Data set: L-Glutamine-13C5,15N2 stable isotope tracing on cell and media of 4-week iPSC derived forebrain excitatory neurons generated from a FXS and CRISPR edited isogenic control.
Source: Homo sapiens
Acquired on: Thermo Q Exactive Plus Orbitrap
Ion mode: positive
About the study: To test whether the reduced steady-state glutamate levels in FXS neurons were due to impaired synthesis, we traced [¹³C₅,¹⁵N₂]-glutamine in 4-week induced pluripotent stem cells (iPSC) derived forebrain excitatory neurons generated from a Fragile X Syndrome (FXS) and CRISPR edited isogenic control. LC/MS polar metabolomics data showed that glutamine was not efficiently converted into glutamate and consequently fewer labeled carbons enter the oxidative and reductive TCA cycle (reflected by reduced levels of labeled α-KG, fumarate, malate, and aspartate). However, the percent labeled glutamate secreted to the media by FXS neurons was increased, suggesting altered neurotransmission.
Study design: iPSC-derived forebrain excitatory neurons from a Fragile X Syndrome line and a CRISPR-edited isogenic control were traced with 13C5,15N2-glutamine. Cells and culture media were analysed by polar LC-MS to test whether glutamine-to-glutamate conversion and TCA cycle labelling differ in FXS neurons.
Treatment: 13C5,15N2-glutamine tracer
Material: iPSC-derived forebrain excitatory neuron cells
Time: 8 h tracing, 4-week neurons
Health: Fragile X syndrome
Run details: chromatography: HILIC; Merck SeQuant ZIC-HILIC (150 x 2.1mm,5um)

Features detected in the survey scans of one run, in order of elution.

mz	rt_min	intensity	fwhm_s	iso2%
530.274	10.07	7.5e4	12	-
195.161	10.07	6.7e4	14	-
271.143	10.07	6.1e4	35	-
153.066	10.07	5.9e4	25	-
187.144	10.07	5.7e4	20	-
165.102	10.10	9.0e4	59	-
165.071	10.10	8.7e4	62	-
241.103	10.10	6.7e4	10	-
175.144	10.10	6.3e4	38	-
369.094	10.10	5.2e4	12	-
358.233	10.10	4.3e4	16	-
393.109	10.12	8.5e4	17	-
265.139	10.12	8.4e4	23	-
113.091	10.14	9.3e4	28	-
128.144	10.14	5.7e4	20	-
280.162	10.14	4.8e4	32	-
89.060	10.14	4.4e4	14	-
123.069	10.17	8.5e4	9	-
265.093	10.17	7.0e4	10	-
251.054	10.17	5.6e4	13	-
281.164	10.17	4.8e4	14	-
176.107	10.17	3.9e4	13	-
427.095	10.19	1.8e5	14	-
449.077	10.19	7.0e4	12	-
234.134	10.19	5.6e4	29	-
208.170	10.19	4.6e4	35	-
134.118	10.22	2.6e5	25	-
260.072	10.22	9.1e4	32	-
106.052	10.22	5.8e4	7	-
245.948	10.22	5.6e4	10	-
464.129	10.24	3.2e5	12	-
201.984	10.24	1.5e5	12	-
486.111	10.24	1.2e5	9	-
624.300	10.24	7.3e4	26	-
162.929	10.24	6.7e4	13	-
284.961	10.24	6.0e4	39	-
300.645	10.24	5.7e4	12	-
87.045	10.24	5.5e4	12	-
110.097	10.24	5.0e4	38	-
429.279	10.24	4.7e4	28	-
120.102	10.24	4.0e4	20	-
295.094	10.26	4.3e5	12	-
487.205	10.26	1.4e5	12	-
313.104	10.26	1.1e5	12	-
130.123	10.26	5.5e4	45	-
366.108	10.26	5.2e4	13	-
239.128	10.26	5.2e4	22	-
365.207	10.26	4.9e4	39	-
159.100	10.26	4.1e4	29	-
160.116	10.26	4.1e4	13	-
435.195	10.29	2.5e5	23	-
74.100	10.29	7.7e4	12	-
215.139	10.29	6.2e4	46	-
117.139	10.29	4.7e4	26	-
195.975	10.29	4.6e4	20	-
129.139	10.29	4.5e4	23	-
91.071	10.29	3.4e4	9	-
202.922	10.31	7.7e4	25	-
94.046	10.31	6.8e4	33	-
136.950	10.31	6.0e4	14	-
207.107	10.31	5.9e4	139	-
132.056	10.31	5.9e4	7	-
234.918	10.34	7.9e4	17	-
78.956	10.34	6.1e4	33	-
203.007	10.34	5.2e4	23	-
286.238	10.34	4.8e4	23	-
175.108	10.34	4.7e4	6	-
398.232	10.34	4.4e4	55	-
451.169	10.34	4.4e4	16	-
124.004	10.34	4.2e4	12	-
201.123	10.34	3.8e4	12	-
292.908	10.34	3.7e4	7	-
164.063	10.34	3.5e4	32	-
139.123	10.36	1.0e6	7	-
142.948	10.36	9.3e4	30	-
74.095	10.36	8.2e4	38	-
161.999	10.36	5.6e4	12	-
240.181	10.36	5.3e4	25	-
219.989	10.36	5.1e4	13	-
163.087	10.36	4.3e4	10	-
186.944	10.39	1.9e5	28	-
120.973	10.39	1.9e5	26	-
168.946	10.39	8.9e4	26	-
233.150	10.39	7.9e4	32	-
335.181	10.39	7.1e4	28	-
129.055	10.39	5.0e4	29	-
231.134	10.39	4.7e4	19	-
164.930	10.41	9.6e4	17	-
137.065	10.41	7.7e4	46	-
203.956	10.41	5.1e4	19	-
196.097	10.41	4.3e4	17	-
105.070	10.41	3.8e4	13	-
170.081	10.41	3.8e4	23	-
708.511	10.43	7.6e4	125	-
84.056	10.43	5.4e4	32	-
220.925	10.43	5.0e4	22	-
201.973	10.43	3.9e4	13	-
200.237	10.43	3.7e4	19	-
293.171	10.46	6.0e4	26	-
168.113	10.46	5.7e4	26	-
154.134	10.46	4.1e4	9	-
328.296	10.46	3.8e4	22	-
168.123	10.51	4.7e4	12	-
281.164	10.51	4.4e4	15	-
182.118	10.51	4.2e4	16	-
203.184	10.51	3.9e4	20	-
140.021	10.51	3.6e4	16	-
215.973	10.53	1.1e5	10	-
174.998	10.53	6.4e4	7	-
105.103	10.53	5.5e4	19	-
211.019	10.53	5.0e4	7	-
255.009	10.53	4.6e4	9	-
186.149	10.53	3.9e4	12	-
217.007	10.55	2.1e5	12	-
214.939	10.55	8.7e4	10	-
196.941	10.55	6.9e4	7	-
297.242	10.55	5.1e4	16	-
126.111	10.55	4.1e4	7	-
176.107	10.55	3.8e4	12	-
134.967	10.58	1.7e5	10	-
156.949	10.58	1.7e5	10	-
195.025	10.58	1.1e5	12	-
268.926	10.58	5.4e4	6	-
286.958	10.58	4.8e4	16	-
172.923	10.58	4.7e4	7	-
175.993	10.58	4.3e4	6	-
170.129	10.58	4.2e4	7	-
709.514	10.58	4.0e4	30	-
279.101	10.58	3.7e4	9	-
203.150	10.60	3.2e5	15	-
263.160	10.60	7.5e4	26	-
219.134	10.63	7.0e4	13	-
191.139	10.63	5.0e4	19	-
300.645	10.63	4.6e4	12	-
309.147	10.63	4.2e4	9	-
319.133	10.65	7.0e4	26	-
97.065	10.65	3.3e4	10	-
180.894	10.68	7.1e4	12	-
309.227	10.68	5.6e4	54	-
383.218	10.68	5.2e4	20	-
178.036	10.68	4.2e4	15	-
294.155	10.70	1.1e5	17	-
298.129	10.70	9.4e4	16	-
170.081	10.70	6.6e4	9	-
284.870	10.70	5.4e4	6	-
187.144	10.70	4.9e4	25	-
284.197	10.72	3.0e5	35	-
244.024	10.72	2.2e5	19	-
140.038	10.72	1.6e5	17	-
278.862	10.72	7.9e4	14	-
211.108	10.72	5.1e4	36	-
168.113	10.72	5.1e4	13	-
188.092	10.72	5.1e4	29	-
153.091	10.72	4.2e4	9	-
145.934	10.72	4.0e4	12	-
214.091	10.75	7.3e5	17	-
142.939	10.75	4.1e5	20	-
224.111	10.75	3.0e5	22	-
212.085	10.75	1.1e5	22	-
212.106	10.75	1.1e5	13	-
405.913	10.75	9.9e4	12	-
212.087	10.75	9.2e4	26	-
212.104	10.75	8.1e4	20	-
158.913	10.75	7.8e4	17	-
177.090	10.75	7.2e4	41	-
282.118	10.75	6.8e4	19	-
204.087	10.75	5.8e4	10	-
170.096	10.75	5.1e4	61	-
182.024	10.75	4.7e4	16	-
212.082	10.75	4.6e4	10	-
250.092	10.75	4.1e4	10	-
144.982	10.77	7.6e5	29	-
260.001	10.77	9.6e4	20	-
221.074	10.77	5.8e4	92	-
470.881	10.77	5.7e4	6	-
292.942	10.77	5.2e4	7	-
176.092	10.77	5.1e4	64	-
173.092	10.77	4.5e4	12	-
264.108	10.77	4.1e4	12	-
262.888	10.80	3.2e5	16	-
164.128	10.80	3.0e5	22	-
183.965	10.80	2.5e5	20	-
189.091	10.80	1.6e5	10	-
309.040	10.80	1.2e5	13	-
202.108	10.80	8.4e4	246	-
401.869	10.80	7.8e4	12	-
276.964	10.80	7.7e4	12	-
396.914	10.80	6.9e4	9	-
281.920	10.80	6.0e4	13	-
220.916	10.80	5.2e4	10	-
293.098	10.80	4.2e4	10	-
428.275	10.82	2.3e5	154	-
166.015	10.82	2.2e5	16	-
335.145	10.82	2.1e5	36	-
202.997	10.82	2.1e5	19	-
285.964	10.82	2.0e5	14	-
549.065	10.82	9.9e4	14	-
322.946	10.82	7.6e4	14	-
428.989	10.82	7.4e4	12	-
258.110	10.82	5.5e4	12	-
87.045	10.82	4.8e4	38	-
194.154	10.82	4.5e4	35	-
297.897	10.82	4.1e4	9	-
126.076	10.82	4.0e4	15	-
316.140	10.84	7.8e5	17	-
527.083	10.84	1.3e5	13	-
214.099	10.84	1.3e5	16	-
388.181	10.84	1.3e5	19	-
429.115	10.84	1.2e5	20	-
257.153	10.84	1.0e5	14	-
232.118	10.84	9.2e4	84	-
382.837	10.84	8.6e4	14	-
213.094	10.84	8.3e4	20	-
280.139	10.84	7.8e4	20	-
218.975	10.84	7.3e4	17	-
262.129	10.84	6.9e4	19	-
358.233	10.84	5.6e4	32	-
195.088	10.84	5.2e4	19	-
290.123	10.84	5.2e4	19	-
398.265	10.84	4.6e4	20	-
209.129	10.84	4.4e4	17	-
314.269	10.84	4.2e4	15	-
99.100	10.84	3.5e4	10	-
246.134	10.87	1.3e5	52	-
215.158	10.87	5.9e4	41	-
276.144	10.87	5.6e4	14	-
164.092	10.87	4.5e4	12	-
224.979	10.89	2.2e5	12	-
280.169	10.89	1.9e5	17	-
270.148	10.89	9.9e4	9	-
286.958	10.89	5.0e4	20	-
231.134	10.89	4.0e4	9	-
232.170	10.89	3.4e4	35	-
86.097	10.92	1.0e6	152	-
164.921	10.92	3.6e5	12	-
223.945	10.92	1.2e5	10	-
451.097	10.92	1.1e5	12	-
162.097	10.92	9.8e4	12	-
180.894	10.92	8.4e4	7	-
204.913	10.92	7.7e4	9	-
147.078	10.92	5.6e4	48	-
149.096	10.92	4.4e4	15	-
291.155	10.94	4.3e5	16	-
273.144	10.94	2.4e5	17	-
353.155	10.94	2.3e5	32	-
172.112	10.94	6.9e4	62	-
222.911	10.94	6.0e4	12	-
173.165	10.94	4.3e4	41	-
337.172	10.97	6.9e5	23	-
414.216	10.97	2.4e5	35	-
520.254	10.97	1.6e5	15	-
225.123	10.97	1.1e5	20	-
263.160	10.97	5.8e4	26	-
170.081	10.97	4.6e4	10	-
211.144	10.97	4.3e4	25	-
192.138	10.97	4.2e4	17	-
127.059	10.97	4.1e4	32	-
93.045	10.97	4.1e4	12	-
105.070	10.97	4.0e4	22	-
280.162	10.97	3.8e4	15	-
347.121	10.99	2.4e5	17	-
271.144	10.99	7.7e4	28	-
429.150	10.99	7.2e4	10	-
161.129	10.99	6.7e4	16	-
198.128	10.99	6.4e4	89	-
249.144	10.99	4.6e4	19	-
260.072	11.01	1.0e5	60	-
335.181	11.01	6.3e4	22	-
709.514	11.01	5.5e4	7	-
369.103	11.01	5.4e4	13	-
212.165	11.01	4.7e4	41	-
167.107	11.01	4.4e4	41	-
192.175	11.01	4.2e4	16	-
123.081	11.01	4.1e4	33	-
168.123	11.01	4.1e4	20	-
234.077	11.04	7.0e5	61	-
250.051	11.04	4.4e5	42	-
353.129	11.04	3.0e5	22	-
331.135	11.04	9.8e4	22	-
228.123	11.04	7.9e4	99	-
144.982	11.06	6.8e5	7	-
365.105	11.06	1.9e5	65	-
281.164	11.06	6.4e4	39	-
393.109	11.06	5.4e4	28	-
153.091	11.06	4.9e4	28	-
353.117	11.06	4.8e4	12	-
159.100	11.06	4.7e4	29	-
232.181	11.06	4.2e4	16	-
82.014	11.09	9.1e4	125	-
120.056	11.09	6.4e4	36	-
231.134	11.09	5.2e4	15	-
129.139	11.09	4.9e4	13	-
104.107	11.11	8.4e5	20	-
192.102	11.11	9.3e4	31	-
263.085	11.11	7.9e4	20	-
106.053	11.11	7.3e4	105	-
600.283	11.11	5.8e4	26	-
163.087	11.11	5.1e4	35	-
285.080	11.11	5.0e4	20	-
200.165	11.11	4.8e4	30	-
135.117	11.11	3.8e4	9	-
178.098	11.14	4.6e4	13	-
110.097	11.14	4.2e4	29	-
252.049	11.14	4.0e4	22	-
126.111	11.14	3.5e4	7	-
178.059	11.16	1.5e5	54	-
105.103	11.16	5.4e4	54	-
340.268	11.16	3.8e4	26	-
203.007	11.18	7.3e4	86	-
139.098	11.18	6.3e4	13	-
353.207	11.18	3.4e4	13	-
582.272	11.21	6.2e4	38	-
123.067	11.21	5.2e4	15	-
160.901	11.21	5.1e4	65	-
149.096	11.21	3.7e4	41	-
175.144	11.23	5.0e4	33	-
142.098	11.23	4.7e4	20	-
178.036	11.23	4.3e4	31	-
263.146	11.23	4.2e4	10	-
172.112	11.23	3.6e4	10	-
388.181	11.26	5.6e4	45	-
189.160	11.26	5.4e4	12	-
113.060	11.26	5.0e4	26	-
398.265	11.26	4.7e4	16	-
203.184	11.26	4.4e4	17	-
176.122	11.26	4.1e4	13	-
144.077	11.26	4.1e4	20	-
241.180	11.26	3.9e4	15	-
151.035	11.28	4.3e4	15	-
200.041	11.28	4.0e4	13	-
212.128	11.28	3.9e4	15	-
75.064	11.28	3.6e4	15	-
180.045	11.30	1.4e5	102	-
174.113	11.30	1.2e5	77	-
202.922	11.30	1.0e5	83	-
164.082	11.30	5.6e4	48	-
87.045	11.30	5.4e4	15	-
112.040	11.30	4.9e4	144	-
234.149	11.30	4.7e4	23	-
313.016	11.30	4.7e4	9	-
226.180	11.30	4.3e4	20	-
147.085	11.30	4.0e4	10	-
147.078	11.33	7.1e4	51	-
150.074	11.33	4.6e4	20	-
84.056	11.33	4.5e4	20	-
136.112	11.33	4.2e4	13	-
328.296	11.33	4.1e4	10	-
212.033	11.33	3.7e4	10	-
136.950	11.35	7.1e4	80	-
87.056	11.35	5.9e4	64	-
94.046	11.35	5.8e4	58	-
102.067	11.35	5.5e4	113	-
398.232	11.35	4.6e4	29	-
201.973	11.35	3.9e4	26	-
134.072	11.38	5.5e4	57	-
170.081	11.38	5.3e4	19	-
261.145	11.38	4.0e4	22	-
140.021	11.38	3.6e4	15	-
245.101	11.38	3.4e4	13	-
120.973	11.40	2.2e5	81	-
89.060	11.40	5.6e4	28	-
205.086	11.40	5.2e4	39	-
84.064	11.40	4.7e4	22	-
185.129	11.40	4.4e4	70	-
309.227	11.43	5.6e4	32	-
142.142	11.43	4.2e4	20	-
97.065	11.43	4.0e4	13	-
129.139	11.45	4.5e4	16	-
181.134	11.45	4.2e4	9	-
172.146	11.45	3.5e4	10	-
168.946	11.47	9.0e4	80	-
291.640	11.47	5.4e4	19	-
383.217	11.47	4.6e4	35	-
204.087	11.47	4.6e4	17	-
99.100	11.47	3.7e4	29	-
181.031	11.50	8.7e4	86	-
202.918	11.50	7.3e4	55	-
133.097	11.52	6.0e5	22	-
197.009	11.52	7.3e4	81	-
191.180	11.52	6.5e4	135	-
275.160	11.52	5.3e4	20	-
168.123	11.52	4.6e4	51	-
130.123	11.52	4.6e4	74	-
142.948	11.55	1.1e5	77	-
164.930	11.55	9.9e4	81	-
187.144	11.55	5.9e4	102	-
209.165	11.55	4.5e4	36	-
164.063	11.55	3.3e4	17	-
323.181	11.60	7.0e4	28	-
326.280	11.60	5.7e4	97	-
358.233	11.60	5.4e4	52	-
294.155	11.60	4.3e4	6	-
180.138	11.60	4.2e4	22	-
230.175	11.60	3.4e4	16	-
165.068	11.62	1.5e5	99	-
163.033	11.62	9.1e4	87	-
400.244	11.62	7.1e4	77	-
164.107	11.62	6.2e4	96	-
213.094	11.62	5.8e4	46	-
286.238	11.64	5.2e4	67	-
